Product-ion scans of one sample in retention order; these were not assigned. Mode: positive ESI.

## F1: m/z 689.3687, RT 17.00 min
moz <- c(140.0380, 304.1562, 507.2749, 535.2698, 536.2737, 537.2769, 689.3698)
intensity <- c(4, 2, 2, 44, 14, 3, 100)

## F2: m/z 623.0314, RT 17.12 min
moz <- c(116.0708, 125.9909, 215.1424, 223.0508, 267.9393, 269.9364, 271.2053, 279.1145, 289.9432, 290.9257, 291.9380, 311.9475, 329.9578, 331.9526, 333.9487, 335.1765, 351.9591, 353.9563, 373.9641, 391.9746, 393.9703, 395.9659, 413.9770, 415.9718, 453.1228, 455.9875, 457.9829, 475.9931, 477.9896, 509.1854, 540.0058, 541.0093, 558.0157, 565.2477, 621.3098, 623.0322)
intensity <- c(5, 5, 4, 26, 4, 8, 5, 11, 11, 7, 7, 5, 7, 17, 8, 6, 11, 7, 6, 4, 28, 6, 20, 17, 5, 23, 9, 26, 37, 10, 86, 9, 30, 13, 29, 100)

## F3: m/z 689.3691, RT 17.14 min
moz <- c(140.0376, 507.2738, 534.2634, 535.2704, 536.2736, 537.2770, 689.3702)
intensity <- c(2, 3, 1, 46, 16, 3, 100)

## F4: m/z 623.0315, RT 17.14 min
moz <- c(116.0702, 125.9910, 186.9625, 223.0517, 269.9365, 279.1144, 287.9473, 289.9423, 290.9268, 291.9377, 309.9511, 311.9476, 331.9539, 333.9484, 335.1769, 351.9591, 352.9440, 353.9561, 371.9677, 373.9637, 393.9704, 395.9661, 413.9764, 415.9728, 455.9871, 457.9834, 475.9937, 477.9896, 509.1845, 540.0057, 541.0092, 558.0167, 565.2468, 621.3104, 623.0318)
intensity <- c(5, 7, 4, 16, 6, 7, 4, 11, 6, 6, 4, 4, 17, 5, 4, 10, 4, 5, 4, 6, 26, 5, 16, 14, 21, 5, 23, 33, 5, 74, 10, 29, 8, 17, 100)

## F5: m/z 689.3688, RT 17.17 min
moz <- c(140.0383, 535.2700, 536.2731, 537.2775, 689.3695)
intensity <- c(4, 45, 13, 4, 100)

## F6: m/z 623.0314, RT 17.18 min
moz <- c(116.0699, 125.9910, 186.9625, 223.0508, 248.9794, 269.9358, 274.9318, 287.9479, 289.9420, 290.9276, 291.9386, 292.9221, 309.9508, 311.9470, 329.9583, 331.9530, 333.9495, 351.9612, 352.9427, 353.9559, 373.9647, 393.9696, 395.9657, 413.9757, 415.9727, 455.9875, 457.9834, 475.9938, 477.9898, 478.9896, 540.0065, 541.0089, 558.0168, 559.0204, 621.3102, 623.0320)
intensity <- c(5, 6, 4, 4, 5, 9, 5, 5, 13, 8, 6, 4, 5, 4, 5, 17, 6, 14, 4, 5, 6, 37, 6, 22, 18, 25, 7, 28, 45, 6, 88, 10, 33, 5, 4, 100)

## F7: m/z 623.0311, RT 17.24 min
moz <- c(125.9911, 186.9633, 223.0507, 269.9367, 274.9308, 289.9427, 290.9260, 291.9373, 309.9498, 311.9468, 329.9571, 331.9531, 333.9487, 349.9642, 351.9597, 352.9431, 353.9557, 373.9634, 393.9697, 395.9658, 413.9761, 415.9720, 455.9868, 457.9827, 475.9933, 477.9888, 478.9891, 540.0060, 541.0088, 558.0170, 559.0193, 623.0323)
intensity <- c(7, 4, 4, 8, 6, 11, 7, 6, 5, 5, 4, 15, 4, 4, 11, 5, 6, 6, 30, 5, 17, 16, 21, 8, 27, 38, 4, 77, 11, 32, 5, 100)

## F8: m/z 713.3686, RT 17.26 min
moz <- c(140.0369, 170.0475, 304.1568, 318.1718, 330.1723, 332.1874, 348.1830, 507.2748, 535.2696, 536.2737, 537.2747, 685.3743, 713.3699)
intensity <- c(9, 3, 2, 5, 2, 3, 4, 1, 30, 10, 3, 2, 100)

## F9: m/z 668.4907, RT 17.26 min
moz <- c(123.1163, 140.0370, 142.0337, 147.1163, 304.1568, 305.1597, 306.1559, 668.4911)
intensity <- c(8, 53, 2, 2, 100, 15, 4, 4)

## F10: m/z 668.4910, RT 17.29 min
moz <- c(123.1164, 140.0370, 147.1163, 165.1268, 304.1570, 305.1602, 306.1560, 668.4937)
intensity <- c(9, 52, 2, 2, 100, 16, 4, 3)

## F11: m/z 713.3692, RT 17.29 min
moz <- c(140.0372, 170.0478, 304.1570, 318.1731, 330.1727, 332.1892, 348.1834, 507.2786, 535.2708, 536.2735, 537.2751, 685.3751, 686.3792, 713.3705)
intensity <- c(9, 3, 3, 3, 1, 2, 4, 1, 31, 10, 2, 3, 1, 100)

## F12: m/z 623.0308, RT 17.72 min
moz <- c(125.9911, 248.9793, 269.9362, 274.9313, 287.9473, 289.9427, 290.9272, 291.9379, 311.9467, 329.9568, 331.9533, 333.9491, 351.9592, 352.9446, 353.9547, 373.9629, 391.9743, 393.9705, 395.9667, 413.9765, 415.9720, 455.9870, 457.9828, 475.9924, 477.9895, 478.9862, 540.0058, 541.0074, 558.0166, 623.0319)
intensity <- c(6, 4, 6, 4, 4, 10, 6, 6, 4, 4, 17, 5, 11, 4, 5, 5, 4, 25, 6, 18, 15, 20, 6, 23, 32, 4, 78, 9, 29, 100)

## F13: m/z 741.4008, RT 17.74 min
moz <- c(168.0773, 184.0729, 535.2708, 536.2728, 537.2787, 741.4021)
intensity <- c(7, 53, 73, 24, 5, 100)

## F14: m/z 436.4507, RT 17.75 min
moz <- c(366.3717, 418.4410, 436.4503)
intensity <- c(6, 5, 100)

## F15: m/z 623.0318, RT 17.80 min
moz <- c(125.9906, 186.9629, 245.9365, 269.9364, 287.9460, 289.9430, 290.9279, 291.9401, 309.9518, 311.9458, 329.9568, 331.9535, 333.9485, 349.9641, 351.9593, 353.9562, 373.9643, 391.9747, 393.9696, 395.9662, 411.9802, 413.9776, 415.9722, 455.9863, 457.9841, 475.9934, 477.9893, 478.9922, 540.0057, 541.0079, 558.0167, 623.0319)
intensity <- c(6, 5, 4, 8, 5, 7, 6, 5, 4, 5, 5, 14, 5, 5, 12, 6, 6, 4, 30, 5, 4, 16, 13, 19, 7, 23, 37, 5, 73, 9, 30, 100)

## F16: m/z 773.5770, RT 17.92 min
moz <- c(86.0964, 95.0858, 104.1059, 109.1016, 123.1168, 124.9991, 184.0725, 185.0760, 239.2357, 263.2368, 313.2726, 314.2764, 337.2733, 338.2768, 575.5031, 576.5067, 593.5143, 594.5173, 769.5936, 770.6001, 773.5852)
intensity <- c(3, 3, 3, 5, 4, 3, 100, 9, 3, 7, 88, 16, 38, 8, 14, 6, 6, 3, 3, 4, 7)

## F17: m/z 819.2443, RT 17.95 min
moz <- c(86.0968, 104.1068, 124.9981, 184.0724, 185.0756, 196.0720, 259.9692, 313.2735, 514.4098, 539.2908, 797.5907, 802.6195, 803.6227, 816.6056, 819.2461)
intensity <- c(2, 2, 3, 100, 7, 5, 3, 3, 3, 3, 3, 9, 5, 3, 21)

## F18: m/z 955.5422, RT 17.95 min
moz <- c(184.0728, 513.1774, 555.1876, 556.1906, 557.1885, 572.1906, 573.1953, 574.1953, 575.1948, 590.2017, 627.2088, 628.2128, 629.2101, 645.2195, 646.2226, 647.2194, 955.5424)
intensity <- c(5, 4, 100, 39, 19, 63, 49, 24, 8, 4, 47, 25, 11, 33, 17, 9, 80)

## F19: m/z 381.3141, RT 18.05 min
moz <- c(97.0644, 157.1005, 173.0956, 197.1323, 214.1331, 379.3343, 381.3147)
intensity <- c(4, 5, 11, 5, 7, 6, 100)

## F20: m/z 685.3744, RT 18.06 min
moz <- c(140.0369, 318.1722, 320.1880, 507.2735, 535.2699, 536.2734, 537.2762, 685.3748)
intensity <- c(29, 5, 22, 4, 72, 24, 5, 100)

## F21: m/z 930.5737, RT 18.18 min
moz <- c(503.2443, 504.2467, 531.2415, 536.2418, 537.2499, 547.2340, 564.2612, 565.2631, 579.2604, 589.2455, 606.2485, 607.2548, 608.2587, 609.2626, 651.2683, 652.2750, 653.2802, 885.5524, 886.5569, 887.5611, 930.5739)
intensity <- c(8, 3, 3, 2, 7, 5, 7, 3, 6, 3, 15, 100, 37, 7, 8, 14, 5, 15, 9, 3, 87)

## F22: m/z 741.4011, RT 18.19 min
moz <- c(121.1013, 133.1010, 168.0773, 184.0725, 207.1368, 534.2620, 535.2697, 536.2730, 537.2760, 741.4009)
intensity <- c(4, 4, 3, 62, 6, 9, 100, 38, 8, 91)

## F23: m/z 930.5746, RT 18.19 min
moz <- c(313.2726, 503.2430, 504.2481, 520.2466, 521.2526, 531.2402, 537.2496, 547.2343, 548.2385, 564.2609, 565.2644, 579.2591, 606.2475, 607.2549, 608.2585, 609.2614, 651.2707, 652.2758, 653.2786, 885.5551, 886.5556, 887.5606, 930.5734)
intensity <- c(3, 10, 3, 3, 3, 4, 6, 6, 3, 10, 3, 5, 16, 100, 40, 9, 5, 15, 4, 17, 9, 3, 92)

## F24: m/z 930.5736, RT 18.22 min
moz <- c(313.2729, 503.2434, 504.2474, 520.2475, 521.2538, 531.2388, 537.2505, 547.2341, 564.2599, 565.2650, 579.2593, 606.2484, 607.2548, 608.2584, 609.2606, 651.2684, 652.2754, 653.2803, 885.5546, 886.5576, 887.5582, 930.5735)
intensity <- c(7, 9, 3, 3, 3, 3, 6, 5, 8, 3, 5, 16, 100, 37, 9, 7, 15, 6, 16, 9, 3, 87)

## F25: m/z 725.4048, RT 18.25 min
moz <- c(184.0723, 507.2767, 534.2613, 535.2699, 536.2737, 537.2774, 725.4062)
intensity <- c(2, 3, 8, 76, 25, 4, 100)

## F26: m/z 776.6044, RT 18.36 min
moz <- c(86.0965, 104.1068, 105.1108, 124.9991, 132.1013, 168.0776, 178.1059, 184.0727, 185.0758, 495.2917, 773.5190, 773.5889, 774.5223, 776.6041)
intensity <- c(4, 48, 2, 3, 18, 3, 4, 100, 5, 3, 8, 4, 6, 70)

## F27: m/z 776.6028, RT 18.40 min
moz <- c(86.0964, 104.1066, 132.1017, 168.0776, 184.0725, 185.0760, 311.2598, 495.2935, 773.5150, 774.5223, 776.6057)
intensity <- c(4, 18, 5, 4, 100, 5, 4, 5, 4, 4, 23)

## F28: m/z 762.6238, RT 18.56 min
moz <- c(104.1069, 105.1096, 132.1011, 178.1062, 184.0721, 760.5967, 762.6237)
intensity <- c(100, 6, 33, 5, 57, 9, 81)

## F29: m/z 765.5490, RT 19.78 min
moz <- c(86.0963, 124.9994, 168.0772, 184.0720, 185.0754, 497.3067, 765.5468)
intensity <- c(2, 2, 6, 100, 4, 2, 10)

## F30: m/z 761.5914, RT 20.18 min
moz <- c(144.1019, 184.0731, 185.0757, 236.1491, 482.3837, 500.3948, 501.3983, 761.5905)
intensity <- c(5, 88, 6, 31, 19, 100, 10, 7)

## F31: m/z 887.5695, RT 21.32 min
moz <- c(503.2441, 515.2424, 531.2386, 532.2413, 536.2383, 548.2411, 549.2477, 550.2518, 559.2327, 560.2364, 590.2509, 591.2591, 592.2624, 593.2658, 608.2614, 609.2689, 610.2723, 611.2758, 869.5574, 870.5599, 883.5356, 884.5388, 885.5452, 887.5670)
intensity <- c(3, 2, 22, 9, 3, 6, 18, 7, 18, 6, 4, 100, 40, 8, 17, 44, 16, 3, 3, 2, 2, 3, 2, 66)

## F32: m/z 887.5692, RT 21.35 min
moz <- c(503.2432, 515.2439, 531.2391, 532.2432, 536.2434, 548.2413, 549.2497, 550.2542, 558.2269, 559.2342, 560.2393, 590.2531, 591.2604, 592.2640, 593.2653, 608.2637, 609.2707, 610.2739, 611.2761, 869.5598, 870.5612, 883.5400, 884.5421, 885.5480, 887.5692)
intensity <- c(3, 3, 25, 9, 2, 7, 17, 7, 2, 19, 7, 3, 100, 39, 7, 17, 47, 16, 4, 3, 3, 4, 5, 3, 75)

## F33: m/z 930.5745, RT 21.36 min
moz <- c(503.2427, 537.2494, 547.2348, 579.2615, 606.2490, 607.2542, 608.2594, 609.2612, 651.2689, 652.2767, 653.2767, 885.5526, 886.5576, 930.5740)
intensity <- c(9, 7, 6, 5, 13, 100, 34, 7, 6, 15, 5, 14, 11, 80)

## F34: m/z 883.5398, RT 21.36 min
moz <- c(184.0729, 531.2387, 532.2419, 548.2406, 549.2492, 550.2512, 559.2344, 560.2365, 590.2527, 591.2600, 592.2635, 593.2690, 608.2634, 609.2706, 610.2734, 869.5579, 883.5379)
intensity <- c(5, 23, 5, 7, 19, 3, 19, 4, 3, 100, 21, 5, 15, 44, 9, 4, 23)

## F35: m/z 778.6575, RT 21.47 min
moz <- c(124.9998, 184.0724, 185.0757, 236.1482, 500.3943, 514.4108, 778.6552)
intensity <- c(3, 100, 3, 3, 4, 5, 14)

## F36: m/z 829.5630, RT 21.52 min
moz <- c(184.0730, 533.2543, 534.2581, 535.2651, 550.2575, 551.2643, 552.2671, 553.2730, 829.5621)
intensity <- c(16, 36, 14, 4, 37, 100, 34, 7, 80)

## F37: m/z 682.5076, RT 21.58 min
moz <- c(95.0860, 123.1167, 140.0371, 141.0399, 142.0337, 161.1322, 179.1429, 304.1570, 305.1603, 318.1725, 319.1757, 320.1854, 682.5075)
intensity <- c(3, 3, 100, 4, 4, 3, 2, 36, 5, 82, 14, 7, 4)

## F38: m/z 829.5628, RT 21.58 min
moz <- c(184.0732, 533.2545, 534.2585, 535.2629, 550.2571, 551.2648, 552.2689, 553.2725, 829.5625)
intensity <- c(26, 36, 15, 4, 39, 100, 33, 6, 94)

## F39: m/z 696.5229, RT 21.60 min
moz <- c(95.0857, 140.0371, 141.0401, 142.0339, 151.1474, 304.1573, 306.1723, 318.1726, 320.1886, 332.1884, 333.1917, 334.1871, 696.5222)
intensity <- c(4, 70, 2, 2, 4, 9, 3, 4, 2, 100, 18, 5, 3)

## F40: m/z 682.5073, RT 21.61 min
moz <- c(95.0859, 123.1167, 140.0373, 141.0395, 142.0336, 161.1322, 179.1429, 304.1572, 305.1601, 318.1726, 319.1760, 320.1863, 682.5073)
intensity <- c(4, 3, 100, 4, 4, 3, 2, 33, 6, 73, 12, 8, 4)

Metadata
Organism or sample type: Lamellodysidea (sponge)
Study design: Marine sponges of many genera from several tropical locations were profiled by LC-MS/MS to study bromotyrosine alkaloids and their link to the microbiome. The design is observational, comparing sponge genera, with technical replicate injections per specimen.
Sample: setting: Solomon Islands; material: frozen sponge tissue; extract: dichloromethane-methanol (1:1); method: C18 reversed phase, positive ESI, Bruker ImpactII Qq-TOF
Dataset: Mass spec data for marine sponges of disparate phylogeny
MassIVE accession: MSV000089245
